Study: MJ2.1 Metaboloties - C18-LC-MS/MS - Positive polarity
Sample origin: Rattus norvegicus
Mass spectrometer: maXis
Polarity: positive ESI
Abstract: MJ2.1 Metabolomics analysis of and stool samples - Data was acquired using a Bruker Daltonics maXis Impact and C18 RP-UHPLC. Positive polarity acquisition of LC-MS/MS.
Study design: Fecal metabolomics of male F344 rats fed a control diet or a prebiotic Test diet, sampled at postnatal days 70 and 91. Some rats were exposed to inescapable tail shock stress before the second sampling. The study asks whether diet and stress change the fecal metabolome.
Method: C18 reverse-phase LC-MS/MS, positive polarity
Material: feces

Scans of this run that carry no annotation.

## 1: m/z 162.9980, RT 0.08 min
'80.9452','131';
'84.9598','597';
'102.9703','186';
'105.0334','52';
'116.9660','454';
'120.9810','100';
'134.0125','53';
'139.9821','1000';
'140.0298','230';
'140.9822','43'

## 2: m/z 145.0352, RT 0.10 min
'56.9653','52';
'84.9598','1000';
'85.9633','25';
'97.0077','43';
'102.9703','288';
'120.9808','152';
'121.9662','69';
'122.0192','684'

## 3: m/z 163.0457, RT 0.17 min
'80.9452','130';
'84.9598','505';
'102.9702','146';
'116.9661','466';
'120.9809','68';
'134.0123','42';
'139.9822','1000';
'140.0298','191';
'140.9817','46';
'163.0461','99'

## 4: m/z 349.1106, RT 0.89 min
'70.0654','46';
'72.0811','72';
'86.0966','161';
'116.0708','161';
'132.1025','55';
'169.8255','45';
'189.0876','96';
'349.1106','1000'

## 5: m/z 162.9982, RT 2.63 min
'80.9452','112';
'84.9598','434';
'98.9559','48';
'102.9702','99';
'105.0334','64';
'116.9661','471';
'120.9809','66';
'139.9821','1000';
'140.0298','417';
'140.9823','41'

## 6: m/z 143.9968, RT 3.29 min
'56.9653','140';
'70.0129','89';
'79.0181','860';
'84.9599','1000';
'88.0233','625';
'102.9703','280';
'120.0236','83';
'120.9809','160';
'121.9663','69';
'122.0193','410'

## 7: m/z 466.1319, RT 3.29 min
'86.0965','55';
'236.0600','100';
'254.0700','390';
'272.0801','46';
'343.1327','313';
'361.1439','1000';
'362.1468','74';
'379.1545','372';
'380.1559','35';
'443.1157','45'

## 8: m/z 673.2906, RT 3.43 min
'180.1021','23';
'271.1442','25';
'285.1598','43';
'343.1657','333';
'344.1734','1000';
'345.1765','86';
'469.2594','53';
'548.2080','57';
'673.2908','232'

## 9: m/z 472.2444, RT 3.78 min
'124.0757','54';
'168.0655','41';
'180.1021','1000';
'181.1052','46';
'303.1699','299';
'346.1500','33';
'347.1606','319';
'348.1653','37';
'472.2396','41'

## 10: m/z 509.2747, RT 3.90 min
'144.0809','306';
'168.1022','136';
'171.0918','21';
'180.1020','1000';
'181.1055','41';
'217.0978','96';
'293.1864','81';
'305.1853','66'

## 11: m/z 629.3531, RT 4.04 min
'166.0868','101';
'180.1019','156';
'196.0968','24';
'303.1699','1000';
'304.1740','82'

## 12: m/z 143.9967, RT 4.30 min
'56.9653','135';
'70.0129','113';
'79.0181','1000';
'84.9598','497';
'88.0233','710';
'97.0285','48';
'102.9703','135';
'120.9809','86';
'121.9662','135';
'122.0193','217'

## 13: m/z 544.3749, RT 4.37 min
'56.9785','282';
'81.0702','453';
'99.0445','436';
'133.1012','410';
'140.0677','1000';
'160.0117','383';
'450.2992','977';
'467.3236','548';
'526.3586','939';
'527.3322','571'

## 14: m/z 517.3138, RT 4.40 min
'81.0705','33';
'159.1179','46';
'297.1565','33';
'372.2893','53';
'390.3051','69';
'440.2227','34';
'481.3081','46';
'499.3116','140';
'500.3308','58';
'517.3120','1000'

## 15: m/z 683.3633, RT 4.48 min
'126.0912','178';
'168.1019','102';
'194.1177','727';
'204.1023','231';
'220.0985','182';
'266.1018','1000';
'303.1693','264';
'319.2007','343';
'390.3015','87';
'391.1859','105'

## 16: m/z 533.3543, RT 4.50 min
'347.2553','32';
'362.2352','138';
'363.8878','24';
'429.2334','38';
'447.2418','166';
'465.2548','123';
'483.2630','34';
'497.3381','170';
'515.3488','1000';
'516.3506','152'

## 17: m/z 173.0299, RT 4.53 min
'99.0034','107';
'107.9504','24';
'122.0193','614';
'125.9612','44';
'130.9664','55';
'131.0858','48';
'132.0037','155';
'148.9771','142';
'149.9403','69';
'150.0144','1000'

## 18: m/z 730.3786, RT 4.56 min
'148.0732','410';
'190.0839','438';
'202.0838','1000';
'315.1679','341';
'327.1678','159';
'367.1626','107';
'438.2024','210';
'492.2485','448';
'617.3315','960';
'618.3353','98'

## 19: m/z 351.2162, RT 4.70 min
'121.1009','115';
'145.1012','136';
'175.1485','139';
'221.1542','111';
'269.1868','188';
'287.1997','146';
'297.2201','128';
'315.2329','120';
'333.2419','107';
'351.2121','1000'

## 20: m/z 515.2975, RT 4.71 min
'105.0699','614';
'113.1441','583';
'127.9250','514';
'166.9734','527';
'449.2949','561';
'497.2824','1000'

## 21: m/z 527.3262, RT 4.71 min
'126.0912','58';
'213.1639','67';
'217.1340','96';
'328.2030','59';
'342.2182','885';
'384.2288','241';
'386.4205','54';
'388.2227','93';
'402.2390','114';
'527.3334','1000'

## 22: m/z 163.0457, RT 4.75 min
'80.9453','82';
'84.9598','335';
'102.9703','72';
'105.0335','154';
'113.9638','68';
'116.9661','193';
'120.9803','58';
'139.9821','425';
'140.0299','1000';
'163.0460','499'

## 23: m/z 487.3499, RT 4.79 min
'107.0853','24';
'139.0868','30';
'145.1004','25';
'159.1169','28';
'465.2500','23';
'469.3439','1000';
'470.3462','147';
'487.3557','365'

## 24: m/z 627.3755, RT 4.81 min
'126.0911','48';
'150.0911','119';
'192.1020','651';
'193.1053','23';
'210.1125','1000';
'211.1162','21';
'335.1964','406'

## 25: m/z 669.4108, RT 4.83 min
'159.1164','46';
'234.1128','129';
'262.1075','97';
'280.1167','101';
'372.2896','584';
'373.2925','85';
'390.3006','1000';
'391.3048','86';
'396.2903','33';
'669.4112','89'

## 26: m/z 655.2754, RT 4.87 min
'57.0009','22';
'59.0386','25';
'107.0493','34';
'225.7500','33';
'236.1283','140';
'237.1319','66';
'596.2623','161';
'655.2766','1000'

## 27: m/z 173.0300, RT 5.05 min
'90.9031','56';
'99.0033','108';
'122.0192','612';
'125.9615','46';
'130.9666','48';
'131.9297','70';
'132.0035','176';
'148.9769','146';
'149.9406','204';
'150.0143','1000'

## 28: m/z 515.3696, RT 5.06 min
'95.0848','47';
'100.8659','37';
'124.0060','42';
'174.0526','45';
'191.9718','47';
'429.2313','202';
'493.5742','47';
'515.3653','1000'

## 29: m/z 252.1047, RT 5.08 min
'56.0514','46';
'59.0495','63';
'195.0988','62';
'204.1021','1000';
'252.1050','419'

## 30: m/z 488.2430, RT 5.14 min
'409.1830','71';
'411.1982','379';
'413.1766','46';
'428.2010','53';
'429.2083','667';
'430.2123','75';
'447.2191','1000';
'448.2231','99';
'465.2304','75';
'470.3274','52'

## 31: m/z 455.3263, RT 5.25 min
'107.0853','20';
'109.1012','22';
'413.2664','1000';
'414.2698','684';
'415.2729','59';
'437.3146','22';
'455.3251','188'

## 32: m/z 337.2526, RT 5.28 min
'81.0698','98';
'95.0853','102';
'107.0853','92';
'121.1007','103';
'147.1165','85';
'159.1168','196';
'209.1330','84';
'223.1476','178';
'319.2412','245';
'337.2552','1000'

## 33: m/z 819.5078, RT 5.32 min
'429.2314','192';
'447.2417','1000';
'448.2462','115';
'819.5014','31'

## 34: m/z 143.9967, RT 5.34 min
'56.9653','141';
'62.9294','52';
'70.0129','106';
'79.0181','1000';
'84.9598','272';
'88.0232','714';
'102.9702','84';
'120.9808','46';
'121.9662','370';
'122.0192','115'

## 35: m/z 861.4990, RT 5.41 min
'80.9481','164';
'413.2673','173';
'435.2478','1000';
'436.2518','106';
'447.2412','57';
'471.2249','346';
'471.3062','123';
'472.2270','28'

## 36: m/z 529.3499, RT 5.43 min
'140.0682','499';
'232.8947','40';
'411.1965','68';
'429.2075','330';
'447.2148','217';
'470.8851','42';
'493.3248','39';
'511.3430','73';
'523.3350','39';
'529.3527','1000'

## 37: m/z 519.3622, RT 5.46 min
'67.9122','41';
'109.1013','55';
'119.0846','42';
'125.0248','47';
'149.8466','43';
'461.1989','79';
'501.3476','180';
'519.3646','1000'

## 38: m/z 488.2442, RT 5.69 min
'407.1664','52';
'409.1824','175';
'411.1981','1000';
'412.2016','124';
'427.1935','159';
'428.2011','37';
'429.2088','917';
'430.2125','120';
'447.2190','135';
'452.2255','53'

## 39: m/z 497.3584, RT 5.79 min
'75.0131','73';
'76.0050','60';
'93.0699','55';
'149.0960','295';
'160.8283','65';
'186.7892','66';
'299.9620','71';
'329.2462','105';
'369.7712','72';
'497.3647','1000'

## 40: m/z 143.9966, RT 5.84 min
'56.9652','150';
'62.9294','39';
'70.0128','130';
'79.0180','1000';
'84.9598','171';
'88.0232','687';
'97.0284','36';
'102.9702','44';
'121.9661','244';
'122.0192','68'

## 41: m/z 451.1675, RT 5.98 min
'89.9751','67';
'133.8623','64';
'177.0365','316';
'209.0254','88';
'387.1266','124';
'397.3098','139';
'405.1350','903';
'406.1390','96';
'423.1453','88';
'428.1530','1000'

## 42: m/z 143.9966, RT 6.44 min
'56.9653','149';
'62.9294','37';
'70.0128','124';
'79.0180','1000';
'84.9598','124';
'88.0232','748';
'97.0283','41';
'102.9702','35';
'121.9662','250';
'122.0192','39'

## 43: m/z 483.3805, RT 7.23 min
'89.0596','37';
'191.1045','50';
'193.1205','124';
'313.2499','137';
'331.2611','145';
'448.3502','37';
'483.3818','1000'

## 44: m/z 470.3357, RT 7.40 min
'159.0529','31';
'196.7738','25';
'321.2754','286';
'369.2764','132';
'370.2807','55';
'470.3362','1000'

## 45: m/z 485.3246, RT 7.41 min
'124.1511','53';
'187.0365','231';
'271.1969','65';
'285.7834','75';
'321.2762','317';
'485.3236','1000'

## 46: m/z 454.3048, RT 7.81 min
'67.9116','54';
'121.1387','69';
'158.0337','105';
'319.2603','113';
'454.3047','1000'

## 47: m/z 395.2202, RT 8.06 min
'116.9717','362';
'158.9951','213';
'173.0105','501';
'174.9897','617';
'177.0058','340';
'189.0057','696';
'203.0209','201';
'313.1666','321';
'331.1778','1000';
'349.1891','498'

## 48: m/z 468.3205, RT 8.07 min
'172.0496','66';
'173.0570','23';
'187.0366','8';
'213.0890','28';
'319.2603','162';
'320.2646','14';
'468.3208','1000'

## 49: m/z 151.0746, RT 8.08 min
'78.9989','75';
'87.0040','102';
'88.0043','1000';
'97.0095','708';
'106.0147','45';
'111.0202','235';
'115.9640','168';
'116.9720','35';
'133.9745','122';
'138.9800','104'

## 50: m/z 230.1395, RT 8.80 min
'118.9492','188';
'120.9652','61';
'121.9728','491';
'136.9596','56';
'144.9890','68';
'147.9527','56';
'148.0872','111';
'165.9625','537';
'184.8889','334';
'230.1407','1000'

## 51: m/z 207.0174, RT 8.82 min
'115.9641','1000';
'116.9718','48';
'124.0869','38';
'133.9747','426';
'148.0868','34';
'156.9905','60';
'165.1139','107';
'165.9914','68';
'166.0971','35';
'184.0015','157'
